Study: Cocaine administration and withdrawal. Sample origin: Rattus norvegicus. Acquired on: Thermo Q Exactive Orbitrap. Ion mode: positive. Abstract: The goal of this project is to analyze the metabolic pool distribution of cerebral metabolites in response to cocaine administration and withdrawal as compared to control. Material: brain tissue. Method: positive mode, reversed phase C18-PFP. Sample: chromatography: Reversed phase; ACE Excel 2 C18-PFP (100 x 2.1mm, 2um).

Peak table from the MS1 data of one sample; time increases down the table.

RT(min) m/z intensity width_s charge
0.53 305.9 4.9e4 1 -
0.53 432.5 3.1e4 3 -
0.53 318.8 2.7e4 2 -
0.53 308.3 6.4e4 4 -
0.53 177.0 5.4e4 5 -
0.53 445.0 4.4e4 6 -
0.53 423.9 3.2e4 4 -
0.54 181.0 1.1e5 4 -
0.54 164.3 1.0e5 4 -
0.54 332.7 6.2e4 3 1
0.54 247.9 5.2e4 3 -
0.54 307.5 3.7e4 3 -
0.54 552.5 3.2e4 6 -
0.54 421.6 3.2e4 3 -
0.54 303.3 3.1e4 2 -
0.54 324.5 3.0e4 2 -
0.54 438.2 2.8e4 2 -
0.54 414.7 2.7e4 3 -
0.54 706.9 2.7e4 2 -
0.54 701.0 2.7e4 3 -
0.54 629.2 2.7e4 4 -
0.54 184.4 8.4e4 3 -
0.54 162.2 7.5e4 4 -
0.54 514.1 5.1e4 3 -
0.54 250.0 4.8e4 4 -
0.54 348.5 4.2e4 3 -
0.54 487.1 3.9e4 5 -
0.54 416.5 3.4e4 3 -
0.54 543.0 3.2e4 2 -
0.54 617.0 2.9e4 6 -
0.54 421.9 2.8e4 4 -
0.55 194.8 1.2e5 3 -
0.55 248.8 7.7e4 4 -
0.55 233.9 7.0e4 4 -
0.55 251.1 7.0e4 5 -
0.55 401.5 6.5e4 3 -
0.55 262.8 5.7e4 4 -
0.55 120.3 5.5e4 4 -
0.55 472.9 5.2e4 5 -
0.55 543.8 4.8e4 3 -
0.55 427.9 4.5e4 3 -
0.55 485.8 4.3e4 2 -
0.55 231.0 4.1e4 4 -
0.55 625.8 3.8e4 3 -
0.55 409.9 3.8e4 4 -
0.55 437.7 3.7e4 4 -
0.55 429.8 3.7e4 3 -
0.55 403.3 3.4e4 3 -
0.55 486.7 3.4e4 3 -
0.55 289.0 3.3e4 3 -
0.55 254.9 3.3e4 3 -
0.55 599.5 3.3e4 2 -
0.55 542.5 3.2e4 4 -
0.55 468.7 3.2e4 3 -
0.55 544.9 3.1e4 5 -
0.55 655.0 3.0e4 3 -
0.55 500.9 3.0e4 4 -
0.55 256.2 2.9e4 2 -
0.55 252.6 2.9e4 5 -
0.55 612.7 2.9e4 3 -
0.55 511.1 2.8e4 3 -
0.55 527.2 2.7e4 2 -
0.55 538.1 2.7e4 4 -
0.56 400.4 9.0e4 3 -
0.56 402.4 7.2e4 3 -
0.56 265.2 6.8e4 3 -
0.56 161.1 6.5e4 4 -
0.56 305.6 6.3e4 2 -
0.56 515.0 4.9e4 2 -
0.56 306.6 4.9e4 3 -
0.56 517.3 4.7e4 3 -
0.56 203.0 4.1e4 5 -
0.56 286.8 4.0e4 4 -
0.56 424.6 3.7e4 3 -
0.56 466.3 3.7e4 3 -
0.56 399.3 3.6e4 2 -
0.56 430.8 3.4e4 4 -
0.56 464.9 3.3e4 4 -
0.56 438.8 3.2e4 3 -
0.56 674.2 3.2e4 3 -
0.56 483.0 3.2e4 5 -
0.56 467.3 3.0e4 3 -
0.56 422.9 2.9e4 3 -
0.56 287.8 2.8e4 3 -
0.56 498.9 2.7e4 3 -
0.56 334.6 2.7e4 3 -
0.57 614.4 3.5e4 3 -
0.57 758.5 3.3e4 3 -
0.57 413.9 2.9e4 4 -
0.57 523.7 2.8e4 5 -
0.57 300.9 4.9e4 2 -
0.57 586.2 4.0e4 4 -
0.57 302.2 3.1e4 4 -
0.57 302.9 2.9e4 2 -
0.57 572.4 2.8e4 8 -
0.58 236.9 4.1e4 5 -
0.58 456.6 3.1e4 4 -
0.58 112.2 2.8e4 4 -
0.58 268.9 2.7e4 6 -
0.59 540.9 3.2e4 5 -
0.59 298.3 2.9e4 5 -
0.59 80.3 5.7e4 4 -
0.59 292.9 4.3e4 2 -
0.59 846.3 2.8e4 1 -
0.59 661.8 2.8e4 3 -
0.60 510.8 9.8e4 3 -
0.60 85.1 8.7e4 4 -
0.60 442.9 8.3e4 3 -
0.60 159.1 7.5e4 3 -
0.60 193.1 6.6e4 3 -
0.60 630.7 6.3e4 3 -
0.60 719.8 4.3e4 2 -
0.60 412.9 4.0e4 2 -
0.60 452.1 3.9e4 3 -
0.60 782.0 3.8e4 4 -
0.60 836.9 3.7e4 6 -
0.60 830.5 3.6e4 4 -
0.60 458.8 3.6e4 2 -
0.60 757.7 3.4e4 2 -
0.60 344.9 3.4e4 3 -
0.60 929.3 3.4e4 2 -
0.60 226.2 3.3e4 5 -
0.60 907.6 2.9e4 3 -
0.60 901.8 2.8e4 4 -
0.60 668.1 2.7e4 2 -
0.61 410.7 1.2e5 2 -
0.61 494.7 1.2e5 2 1
0.61 578.8 1.2e5 2 -
0.61 426.8 1.1e5 2 -
0.61 243.0 1.1e5 3 -
0.61 171.0 9.7e4 4 -
0.61 594.8 8.9e4 3 -
0.61 478.8 8.7e4 3 -
0.61 526.7 8.4e4 4 1
0.61 662.7 7.7e4 2 1
0.61 730.4 7.7e4 3 -
0.61 109.0 6.8e4 3 -
0.61 394.7 6.7e4 2 -
0.61 698.7 6.5e4 3 1
0.61 223.0 6.4e4 8 -
0.61 374.9 6.4e4 2 -
0.61 687.9 4.8e4 6 -
0.61 528.7 4.6e4 8 -
0.61 648.8 4.4e4 3 -
0.61 81.2 4.4e4 3 -
0.61 530.8 4.3e4 4 -
0.61 798.5 4.0e4 5 -
0.61 891.0 3.8e4 4 -
0.61 227.2 3.8e4 3 -
0.61 784.6 3.7e4 4 -
0.61 638.3 3.7e4 2 -
0.61 899.7 3.6e4 3 -
0.61 629.8 3.6e4 4 -
0.61 752.3 3.5e4 4 -
0.61 872.5 3.4e4 2 -
0.61 870.5 3.3e4 4 -
0.61 307.0 3.3e4 2 -
0.61 692.2 3.3e4 4 -
0.61 834.7 3.3e4 2 -
0.61 537.8 3.2e4 2 -
0.61 734.9 3.1e4 3 -
0.61 675.7 2.9e4 5 -
0.61 546.6 8.2e4 2 -
0.61 603.8 7.6e4 2 1
0.61 310.9 6.3e4 3 -
0.61 510.3 6.2e4 5 -
0.61 678.7 6.1e4 3 -
0.61 664.7 6.0e4 4 -
0.61 671.7 6.0e4 3 -
0.61 714.7 5.8e4 4 -
0.61 97.2 5.6e4 4 -
0.61 462.8 5.5e4 2 -
0.61 782.5 5.4e4 3 1
0.61 580.8 5.2e4 2 -
0.61 551.9 4.9e4 3 -
0.61 766.5 4.8e4 4 -
0.61 435.9 4.8e4 3 -
0.61 564.6 4.5e4 2 -
0.61 732.7 4.5e4 4 -
0.61 747.4 4.4e4 4 -
0.61 739.9 4.4e4 4 -
0.61 648.2 4.1e4 2 -
0.61 650.4 4.1e4 3 -
0.61 360.8 4.0e4 3 -
0.61 755.5 4.0e4 3 1
0.61 467.8 3.9e4 3 -
0.61 688.9 3.9e4 3 -
0.61 597.8 3.7e4 4 -
0.61 991.5 3.7e4 4 -
0.61 626.6 3.6e4 3 -
0.61 898.6 3.6e4 4 -
0.61 989.3 3.2e4 4 -
0.61 947.8 3.2e4 5 -
0.61 839.5 3.0e4 4 -
0.61 652.9 2.8e4 5 -
0.61 891.5 2.7e4 3 -
0.62 232.1 9.8e4 2 -
0.62 296.9 9.4e4 2 -
0.62 997.0 7.4e4 3 -
0.62 981.6 6.8e4 3 1
